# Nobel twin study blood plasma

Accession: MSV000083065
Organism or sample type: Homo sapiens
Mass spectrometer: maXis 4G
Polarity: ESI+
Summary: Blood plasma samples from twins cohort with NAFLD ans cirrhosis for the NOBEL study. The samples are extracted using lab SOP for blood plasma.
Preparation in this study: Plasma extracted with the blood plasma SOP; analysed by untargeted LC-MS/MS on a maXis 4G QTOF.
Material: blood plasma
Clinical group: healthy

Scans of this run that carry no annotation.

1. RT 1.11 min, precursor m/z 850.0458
159.0268;173  210.0560;151
332.9276;131  359.0370;170
391.0957;125  440.7692;135
471.0647;141  563.9725;135
675.9879;160  807.9979;1000

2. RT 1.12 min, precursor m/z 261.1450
86.0971;1000  87.0994;191
101.0604;206  132.1043;368
141.0231;201  155.9630;235
197.1374;196  202.9974;186
209.0092;181  261.1420;515

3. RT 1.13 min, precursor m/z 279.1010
133.0324;1000  135.0268;203
137.1339;198  140.0761;194
144.9554;166  150.0561;507
158.9717;152  173.1177;175
174.9680;244  279.0969;525

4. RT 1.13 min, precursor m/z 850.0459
227.0786;111  246.9171;114
269.0082;135  319.9329;120
432.9419;150  535.9538;126
558.0047;108  574.7599;117
696.0176;114  808.0031;1000

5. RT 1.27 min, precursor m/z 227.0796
83.0257;52  95.0846;77
96.0056;104  120.0807;1000
126.1288;53  130.9627;55
143.9986;58  166.0853;865
183.0591;65  227.0793;224

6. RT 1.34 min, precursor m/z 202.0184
84.9576;399  97.9691;306
118.0656;450  118.9431;289
136.9545;409  141.9600;1000
144.1046;296  146.0614;584
159.9668;368  188.0735;471

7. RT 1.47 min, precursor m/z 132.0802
84.9595;71  86.0971;301
106.0289;87  114.9885;79
115.0239;84  117.0600;130
132.0816;1000

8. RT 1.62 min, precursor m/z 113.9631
78.0147;256  84.9615;150
86.1000;132  96.0512;159
100.9443;317  101.0842;137
113.9644;1000

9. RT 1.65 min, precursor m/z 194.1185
84.9608;155  107.9597;123
120.0454;219  120.0814;165
135.0424;381  135.9294;129
136.0503;200  152.9716;123
185.0189;135  194.1164;1000

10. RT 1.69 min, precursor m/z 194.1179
84.9547;186  100.9900;140
107.0499;151  120.0455;301
131.9513;97  135.0434;1000
138.0683;115  149.0709;219
164.9948;111  194.1198;796

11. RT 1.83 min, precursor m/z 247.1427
95.0872;122  132.0987;127
144.0823;157  146.0591;674
147.0628;135  170.0623;163
175.1131;116  188.0709;1000
189.0750;166  247.1446;232

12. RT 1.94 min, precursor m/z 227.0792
86.0961;331  101.9863;323
136.9926;323  154.0580;419
161.0502;441  161.9935;316
177.0456;448  191.0390;441
210.0506;1000  212.0947;323

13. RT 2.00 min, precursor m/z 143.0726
84.9590;91  89.9402;33
90.0490;23  113.9623;31
115.0550;90  116.0590;47
117.0563;35  117.0687;63
126.0891;49  143.0729;1000

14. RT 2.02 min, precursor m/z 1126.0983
146.0596;228  188.0709;1000
189.0749;56  205.0734;54
205.0988;887  206.1003;155
677.9766;46  922.0094;306
923.0180;85

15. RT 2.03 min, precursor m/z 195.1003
84.9601;627  97.0644;902
130.9677;725  135.0419;608
144.0706;745  153.0515;745
157.0554;1000  159.0259;902
167.0311;647  172.9940;725

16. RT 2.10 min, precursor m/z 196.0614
98.0532;428  114.0870;405
121.0279;500  121.0749;464
125.0605;881  138.0673;1000
144.9620;809  149.0699;393
155.9699;452  167.0221;476

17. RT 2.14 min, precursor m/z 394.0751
91.0324;125  120.0770;128
195.0196;128  218.0428;1000
219.0452;163  219.1510;154
236.0604;154  292.9340;131
328.0776;189  394.0789;801

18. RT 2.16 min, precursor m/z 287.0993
121.0281;144  123.0545;162
153.9945;126  188.0766;151
246.0488;144  253.1638;173
262.0361;144  265.0704;137
285.2802;176  287.1025;1000

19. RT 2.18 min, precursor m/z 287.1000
123.0483;188  132.9656;159
151.0910;138  152.0200;145
169.0581;243  206.1223;145
207.0194;130  229.2112;239
269.0991;145  287.1033;1000

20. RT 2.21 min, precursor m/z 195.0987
98.9546;267  105.0302;233
113.9881;222  121.0239;222
123.0417;222  132.0572;267
135.0454;387  148.9714;267
173.9760;279  195.0953;1000

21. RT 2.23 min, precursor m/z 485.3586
102.0899;357  184.0431;209
191.0126;159  211.0908;155
235.0264;155  280.9616;155
295.2129;159  367.0204;182
386.6841;225  485.3605;1000

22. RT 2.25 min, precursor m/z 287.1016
131.0117;96  141.0990;123
169.0125;94  193.1243;101
211.1336;132  227.1269;118
229.2055;106  243.1074;96
269.0037;101  287.0976;1000

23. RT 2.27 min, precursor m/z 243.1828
85.0273;478  102.0933;355
123.1141;362  130.0510;157
159.9666;160  184.1700;176
185.0799;431  193.1403;365
202.1112;248  243.1802;1000

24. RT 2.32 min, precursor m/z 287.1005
84.0794;167  123.0168;147
141.0039;147  173.9916;167
186.0951;163  203.0238;187
211.9389;223  267.0176;159
269.0139;159  287.1024;1000

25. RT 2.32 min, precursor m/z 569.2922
129.1010;327  181.0975;89
214.9578;93  223.1127;101
241.1202;128  358.9530;89
412.2213;159  440.2192;126
567.0026;116  569.2924;1000

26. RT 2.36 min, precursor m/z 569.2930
84.0815;140  129.1017;411
155.0793;137  181.0983;171
205.0945;182  422.2015;168
440.2176;350  441.2253;179
566.2794;153  569.2889;1000

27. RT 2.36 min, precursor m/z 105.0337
77.0411;206  105.0349;1000

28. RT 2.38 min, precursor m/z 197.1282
131.9794;73  138.0632;106
139.0685;102  140.9596;69
150.0097;96  154.0766;92
154.9687;69  179.1213;69
189.0482;75  197.1301;1000

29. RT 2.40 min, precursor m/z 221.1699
79.0514;160  85.0829;120
102.0894;221  139.0181;129
139.9620;120  159.1052;154
185.0924;109  200.9997;118
214.0719;115  221.1709;1000

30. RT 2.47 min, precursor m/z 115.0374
90.9468;744  104.0571;1000
112.0431;957

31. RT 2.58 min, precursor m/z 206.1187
118.9455;142  124.0947;102
125.9654;84  127.9791;84
144.0747;106  165.0177;75
188.0749;288  189.1092;91
195.9503;84  206.1166;1000

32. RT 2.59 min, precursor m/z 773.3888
102.0908;86  145.0484;118
202.1080;353  232.9780;93
233.9902;86  385.2695;213
585.3781;1000  586.3802;295
689.5430;93  773.3929;232

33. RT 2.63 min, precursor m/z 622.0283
227.9258;49  245.9363;70
247.9293;58  267.9424;56
393.9679;67  475.9919;73
477.9932;51  540.0081;121
558.0204;105  622.0273;1000

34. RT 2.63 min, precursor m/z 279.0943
108.0432;101  124.0865;177
134.0616;133  156.0118;235
186.0349;161  204.0446;375
215.0834;518  243.0759;628
261.0877;272  279.0923;1000

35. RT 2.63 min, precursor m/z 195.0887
104.9845;66  109.0388;75
116.1127;62  121.0285;220
135.0415;171  138.0647;128
152.9718;64  155.0029;73
158.9749;60  195.0876;1000

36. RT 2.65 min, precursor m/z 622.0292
227.9216;38  228.9104;40
290.9204;38  329.9604;40
331.9523;56  393.9731;44
455.9889;35  478.0007;38
540.0057;127  622.0320;1000

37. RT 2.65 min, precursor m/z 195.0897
113.9369;61  121.0282;808
135.9707;56  136.9600;89
138.0660;144  139.0684;94
149.0699;80  179.1091;70
192.0331;86  195.0885;1000

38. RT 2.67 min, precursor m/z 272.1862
95.0832;139  97.0615;176
123.1163;498  146.1168;165
199.0918;154  202.1060;416
210.9664;183  238.1579;300
269.0478;210  272.1829;1000

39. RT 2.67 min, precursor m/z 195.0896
76.0422;50  99.0778;75
105.0564;56  121.0275;659
123.0395;54  134.9347;56
138.0632;144  151.0735;52
153.0550;69  195.0881;1000

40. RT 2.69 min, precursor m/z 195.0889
108.9586;97  121.0283;713
135.0449;287  137.0553;95
138.0687;92  151.0970;100
153.9525;102  170.9841;92
182.0229;107  195.0908;1000

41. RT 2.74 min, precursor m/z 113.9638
85.9922;55  87.0187;95
96.0162;135  113.9634;1000

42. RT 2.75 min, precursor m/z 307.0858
95.0583;90  120.0465;99
124.0883;114  174.9036;93
184.0071;164  186.0375;119
204.0370;104  228.9720;86
283.0079;95  307.0882;1000

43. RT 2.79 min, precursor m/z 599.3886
121.9200;149  123.1169;196
184.1651;286  216.1247;290
279.0960;153  371.0705;173
393.2236;180  423.9043;149
443.5179;165  599.3818;1000

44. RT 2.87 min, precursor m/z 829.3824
169.0742;840  173.1282;372
301.9562;231  314.1370;295
319.0694;256  324.1456;1000
331.9783;250  596.9729;327
651.0897;282  693.6653;250

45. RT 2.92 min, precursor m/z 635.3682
138.0515;208  154.9323;212
242.1451;247  331.0602;216
335.1436;195  385.2804;255
413.2872;190  599.3879;1000
600.3981;428  601.3972;221

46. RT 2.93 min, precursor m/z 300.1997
81.0687;61  102.0904;283
123.1172;282  159.0644;70
193.1392;1000  194.1393;63
202.1065;163  216.1234;207
234.1772;92  300.2002;671

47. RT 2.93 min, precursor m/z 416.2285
81.0699;74  123.1180;157
145.0482;163  159.0644;94
202.1074;510  203.1095;71
216.1224;251  217.1250;76
349.6505;62  416.2307;1000

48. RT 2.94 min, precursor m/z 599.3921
123.1123;172  169.8770;127
211.0233;99  290.9446;102
352.0861;134  385.2706;209
424.3219;102  480.9789;102
490.5457;127  599.3905;1000

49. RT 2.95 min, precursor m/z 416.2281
123.1182;111  133.0850;46
145.0491;45  159.0644;62
202.1076;252  203.1125;69
256.1616;41  343.0048;49
363.1920;51  416.2297;1000

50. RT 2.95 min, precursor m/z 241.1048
82.9455;92  111.0638;83
123.1258;111  131.9773;102
163.0332;92  180.9956;97
182.9459;92  225.1185;87
227.0527;104  241.1078;1000

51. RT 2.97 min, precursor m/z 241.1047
131.0516;69  141.9590;61
158.9689;80  159.9687;163
163.0030;70  170.0583;64
183.1077;67  184.0000;61
213.1200;56  241.1054;1000

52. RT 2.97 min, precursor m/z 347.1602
199.1197;341  228.1040;187
241.0654;169  255.1210;225
273.1259;843  274.1230;243
286.1053;356  287.1354;389
315.1354;596  347.1574;1000

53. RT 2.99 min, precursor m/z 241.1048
86.0987;142  98.9864;193
141.9614;93  159.1229;90
159.9672;96  161.9849;87
181.0890;250  185.0749;111
214.9254;87  241.1047;1000

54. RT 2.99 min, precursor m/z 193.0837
105.0308;397  130.0090;471
135.0439;736  136.0293;372
150.0144;446  150.0951;364
152.9295;372  164.0729;347
177.0329;521  193.0852;1000

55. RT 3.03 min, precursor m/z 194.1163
110.0602;215  131.0855;169
135.0445;338  136.0488;236
148.9936;190  152.9655;241
168.9948;215  172.9492;200
175.0367;174  194.1176;1000

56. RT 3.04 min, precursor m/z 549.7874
110.0717;262  116.1051;145
118.0670;133  136.0728;193
186.1055;139  261.0758;172
269.1367;133  275.0044;160
519.7315;135  549.7917;1000

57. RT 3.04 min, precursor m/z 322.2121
113.0656;203  129.0680;154
159.0641;154  187.0625;158
215.1511;793  216.1229;263
280.0573;165  298.0975;226
305.1317;165  322.2122;1000

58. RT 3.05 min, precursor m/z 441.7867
102.0915;166  123.1160;130
128.1046;93  145.0486;75
209.0111;75  284.1887;82
300.1505;73  334.7194;97
402.1812;75  441.7903;1000

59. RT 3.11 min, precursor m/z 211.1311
115.0781;99  126.9971;166
146.9500;116  147.9438;137
162.0103;130  165.0886;207
192.9970;101  193.0855;200
195.1217;118  211.1307;1000

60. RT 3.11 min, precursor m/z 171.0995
78.9962;111  112.0821;92
128.0210;159  137.0574;108
143.1296;121  143.9984;117
147.0027;165  155.0973;105
160.0757;244  171.1000;1000

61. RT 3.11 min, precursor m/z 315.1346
120.0794;439  138.0922;247
181.1013;177  182.0837;263
211.1359;192  251.0215;196
298.1253;192  307.1756;184
313.1536;392  315.1357;1000

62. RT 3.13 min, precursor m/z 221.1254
105.0719;110  130.9843;91
133.0108;103  141.9616;87
163.9202;89  172.0986;101
194.1132;300  206.0826;180
210.9313;101  221.1278;1000

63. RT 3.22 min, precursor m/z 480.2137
194.0858;163  203.0692;273
225.1015;234  226.1094;131
285.1237;417  286.1252;127
287.1375;130  357.1647;171
463.1884;144  480.2094;1000

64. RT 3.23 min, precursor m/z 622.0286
125.9922;33  244.9271;37
245.9324;42  287.9491;35
289.9393;38  331.9532;39
393.9767;34  540.0089;108
558.0087;45  622.0292;1000

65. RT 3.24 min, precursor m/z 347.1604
148.9670;182  150.9683;172
218.1250;192  227.1193;799
228.1236;182  273.1253;633
274.1086;247  276.1102;175
315.1354;948  347.1620;1000

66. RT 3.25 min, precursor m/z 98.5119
77.0126;139  77.9989;428
81.9563;122  85.0249;190
86.0055;177  87.0033;1000
87.9760;54  96.0091;867
97.0090;129

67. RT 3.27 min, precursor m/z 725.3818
130.0657;98  159.0923;93
362.1866;77  459.1510;73
524.2611;130  600.1176;103
617.3694;80  659.8383;101
667.9370;73  725.3922;1000

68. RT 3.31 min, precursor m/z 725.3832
159.0931;174  167.0930;91
238.1283;86  299.1068;154
323.3799;83  395.2315;100
474.5396;96  594.2888;101
645.3596;127  725.3834;1000

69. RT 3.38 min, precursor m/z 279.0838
149.1302;44  190.1263;48
193.1269;45  202.1086;46
226.9990;50  229.9615;44
261.0756;243  262.0819;46
277.1352;53  279.0858;1000

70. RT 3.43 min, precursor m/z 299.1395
110.0820;92  121.0653;123
165.0689;106  197.1071;112
225.1066;158  255.1105;104
271.1382;155  272.1597;106
282.1070;111  299.1408;1000

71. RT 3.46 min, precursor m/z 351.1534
162.0804;438  163.0874;598
179.9820;233  188.0701;301
205.1005;365  207.1205;224
221.0499;219  281.0888;224
326.1436;210  351.1525;1000

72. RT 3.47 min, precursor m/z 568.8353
129.1051;427  143.0804;202
169.0778;214  169.1364;270
230.1103;1000  231.1185;185
267.1854;226  399.0644;194
506.0338;202  540.0565;181

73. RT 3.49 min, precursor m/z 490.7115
110.0691;222  130.0663;96
159.0909;68  247.0494;53
340.1250;66  352.0927;62
353.1078;66  410.2251;64
434.1679;141  490.7101;1000

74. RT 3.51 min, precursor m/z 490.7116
110.0717;319  223.0062;128
337.1115;126  351.1487;203
402.1799;114  420.1527;140
434.1205;138  434.1587;231
455.1307;177  490.7086;1000

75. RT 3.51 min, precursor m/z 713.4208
84.0794;144  123.1193;118
139.0432;88  159.0632;226
169.1341;126  177.8991;99
216.1247;476  298.2000;300
608.3395;95  713.4212;1000

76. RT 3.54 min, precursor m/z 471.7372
86.0962;1000  87.0977;99
110.0730;70  132.1030;383
169.0770;97  245.1873;163
306.1126;172  324.1496;204
350.1407;99  453.1888;81

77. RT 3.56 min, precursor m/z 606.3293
86.0947;66  159.0923;246
173.1274;61  407.2455;62
408.2542;62  531.7798;72
532.2800;65  540.7849;116
541.2792;86  606.3306;1000

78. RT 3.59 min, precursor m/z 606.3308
86.0958;144  87.1033;108
245.1815;159  270.1959;207
361.6947;173  407.2484;153
527.2836;160  531.7833;150
532.2885;198  606.3266;1000

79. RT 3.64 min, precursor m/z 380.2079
162.0849;178  169.1952;178
174.0963;204  187.1034;217
196.9533;204  270.1333;200
295.1004;196  309.1251;204
325.1001;204  380.2097;1000

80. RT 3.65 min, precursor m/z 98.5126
87.0033;1000  96.0081;420
96.0235;151  96.0806;133

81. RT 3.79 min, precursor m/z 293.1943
156.1366;459  189.0800;224
194.0850;509  211.1278;1000
212.0980;920  220.1317;547
230.1067;963  248.1176;485
257.1178;283  280.1878;297

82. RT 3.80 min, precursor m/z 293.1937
156.1400;324  194.0852;419
202.1228;122  211.1291;772
212.0964;606  220.1331;553
230.1074;1000  231.1150;102
248.1136;365  257.1172;195

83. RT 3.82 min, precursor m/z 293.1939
156.1353;276  194.0852;595
211.1286;1000  212.0956;538
220.1334;774  230.1059;852
248.1187;623  257.1187;270
279.6886;572  293.1968;223

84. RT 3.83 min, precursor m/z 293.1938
156.1367;233  194.0867;316
211.1285;1000  212.0957;469
220.1344;649  230.1053;838
248.1167;278  257.1172;190
279.6889;439  280.1945;253

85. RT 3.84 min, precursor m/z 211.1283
105.0334;527  106.0378;107
149.0604;1000  150.0645;110
156.1355;68  173.0076;40
207.1310;135  211.1267;113

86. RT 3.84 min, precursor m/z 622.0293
184.0756;52  205.1271;37
247.9298;66  269.9378;86
331.9582;41  333.9520;39
475.9971;43  540.0026;121
541.0096;40  622.0295;1000

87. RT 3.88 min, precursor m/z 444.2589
123.1170;89  129.0556;72
159.0635;76  173.0788;38
216.1229;183  217.1284;38
230.1391;369  233.0770;203
441.7814;38  444.2601;1000

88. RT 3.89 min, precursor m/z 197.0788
83.0215;71  125.0551;66
128.8897;77  137.1376;66
138.1040;68  154.1211;77
154.9677;68  167.1015;77
178.0130;100  197.0792;1000

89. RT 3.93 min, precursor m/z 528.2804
86.0963;893  132.1027;1000
251.1529;272  255.1518;169
324.1525;169  336.9781;166
356.9212;186  359.1935;224
360.9572;166  439.2019;183

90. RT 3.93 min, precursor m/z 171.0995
89.0389;138  113.0599;117
125.0900;126  129.9897;123
135.0045;132  138.0660;159
145.0786;168  153.1309;132
159.0780;129  171.1008;1000

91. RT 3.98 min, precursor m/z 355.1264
148.1267;47  279.1059;94
280.1115;76  297.1141;59
323.1011;527  324.1103;45
325.1130;75  329.1908;43
353.1896;61  355.1287;1000

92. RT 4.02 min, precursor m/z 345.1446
168.0930;150  184.0789;144
224.1076;150  230.7741;141
250.0864;128  269.1222;153
301.1280;144  301.1535;144
329.2033;153  345.1470;1000

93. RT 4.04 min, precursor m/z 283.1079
187.0852;280  191.0611;290
203.1073;290  227.0800;305
230.1082;315  241.0967;880
242.0950;320  255.1106;420
256.1129;410  283.1094;1000

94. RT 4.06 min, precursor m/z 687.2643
169.1325;186  299.1359;190
323.0992;309  355.1295;1000
367.1835;167  393.1034;164
486.0162;190  494.2653;171
503.0596;156  525.7532;230

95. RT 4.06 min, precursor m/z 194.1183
98.9920;137  99.0050;104
131.9528;121  135.0413;117
138.0685;127  149.1166;117
187.9410;124  190.0424;111
190.1620;147  194.1196;1000

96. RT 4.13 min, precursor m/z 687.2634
177.0094;42  187.0291;43
279.1089;86  279.1554;46
281.0748;44  323.1038;411
324.1066;57  355.1277;1000
356.1270;185  357.1414;46

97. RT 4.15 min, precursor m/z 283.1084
147.1153;173  162.0027;166
175.0041;281  198.1178;234
212.0930;180  240.0894;230
241.0957;291  281.0603;191
281.1921;212  283.1098;1000

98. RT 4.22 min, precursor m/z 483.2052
215.0718;195  233.0906;156
235.0985;154  251.0926;170
261.0829;205  279.0913;302
297.1022;402  465.1923;593
466.2069;234  483.2112;1000

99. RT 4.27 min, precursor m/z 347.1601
86.0939;238  159.0009;310
169.1001;300  192.1367;233
202.0764;233  215.1181;1000
255.1123;367  301.1155;405
313.1664;271  347.1653;647

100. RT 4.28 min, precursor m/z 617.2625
182.0816;465  184.0732;1000
240.1016;408  255.1069;641
299.1368;979  411.9817;493
477.9722;430  540.0040;500
558.0232;620  614.3159;444

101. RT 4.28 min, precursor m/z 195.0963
76.9265;316  81.0679;342
98.9858;342  111.0869;544
122.0283;403  133.0884;333
135.0441;1000  137.0873;368
138.0648;702  187.9695;324

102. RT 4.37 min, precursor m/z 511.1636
175.0435;181  193.0533;126
229.0541;48  249.0788;56
275.0590;427  276.0633;63
293.0695;1000  294.0723;98
311.0796;274  511.1638;555

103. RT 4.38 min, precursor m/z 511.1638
175.0420;131  193.0511;164
229.0526;77  263.0392;104
275.0576;495  293.0688;1000
294.0648;141  311.0830;251
494.1933;115  511.1606;625

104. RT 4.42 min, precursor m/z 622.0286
184.0710;73  267.9418;108
287.9455;55  291.9390;60
331.9537;64  353.9514;46
477.9805;46  478.9850;53
539.9993;51  622.0305;1000

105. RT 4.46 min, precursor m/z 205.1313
97.0620;79  125.0345;94
149.0589;89  161.0930;85
163.1147;194  178.1173;104
179.1264;89  189.1234;81
193.0610;106  205.1325;1000

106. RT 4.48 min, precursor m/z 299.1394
85.0289;496  139.1140;356
197.1037;239  225.0971;269
227.1126;261  241.0959;526
241.1355;231  255.1103;511
283.1048;231  299.1420;1000

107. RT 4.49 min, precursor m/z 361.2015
93.0700;125  97.0641;103
129.0529;89  144.0889;113
163.1135;138  181.1011;137
184.0757;106  211.1056;111
339.0091;92  361.1995;1000

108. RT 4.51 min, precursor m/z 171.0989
81.0105;86  107.0138;73
107.0858;86  131.9275;107
146.9963;67  148.0628;131
150.0663;105  153.0193;67
153.0930;97  171.0992;1000

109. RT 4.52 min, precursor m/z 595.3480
104.1072;387  124.9998;199
184.0724;844  345.1818;487
470.2662;521  574.3184;163
576.3297;169  592.3284;615
593.3288;169  595.3502;1000

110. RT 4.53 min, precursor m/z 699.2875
174.0894;403  243.1096;254
256.1231;237  284.1147;230
301.1192;200  445.1589;261
548.2156;481  667.2646;1000
668.2469;258  683.1468;203

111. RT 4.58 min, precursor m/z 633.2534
184.0764;239  253.1131;135
267.0047;126  274.1229;111
299.1377;310  302.1573;113
495.2461;167  574.2460;121
618.3312;116  633.2513;1000

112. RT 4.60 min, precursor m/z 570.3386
104.1062;364  167.0664;99
184.0724;1000  193.0158;101
279.0885;103  490.9792;108
510.2812;225  511.2961;162
568.3226;440  570.3438;373

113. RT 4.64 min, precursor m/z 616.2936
184.0725;1000  255.1106;129
257.1179;90  299.1352;166
457.2267;90  518.3212;435
536.3325;116  537.3266;149
580.3088;122  598.3063;249

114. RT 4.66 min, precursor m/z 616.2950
104.1053;174  173.1281;84
184.0730;1000  287.9497;78
518.3285;354  519.3240;129
520.3282;70  536.3465;125
575.2629;72  598.3135;96

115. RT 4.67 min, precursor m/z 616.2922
104.1066;427  125.0013;96
184.0733;985  447.2365;90
480.2171;179  518.3254;1000
519.3320;269  536.3411;229
600.3295;93  614.3147;124

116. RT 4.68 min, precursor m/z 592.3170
86.0937;60  89.0586;57
104.1066;301  161.1351;54
184.0734;1000  185.0734;66
204.0892;54  485.1541;88
576.3232;251  577.3171;78

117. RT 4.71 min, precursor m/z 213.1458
97.0631;146  125.9867;194
152.0578;107  158.0605;138
166.0799;120  167.9975;153
180.0711;120  182.0628;130
202.1131;107  213.1472;1000

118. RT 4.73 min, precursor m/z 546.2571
123.1174;76  136.9196;113
182.0595;127  184.0734;178
197.0793;1000  199.0858;79
334.7207;102  335.1823;81
336.1946;108  375.1803;185
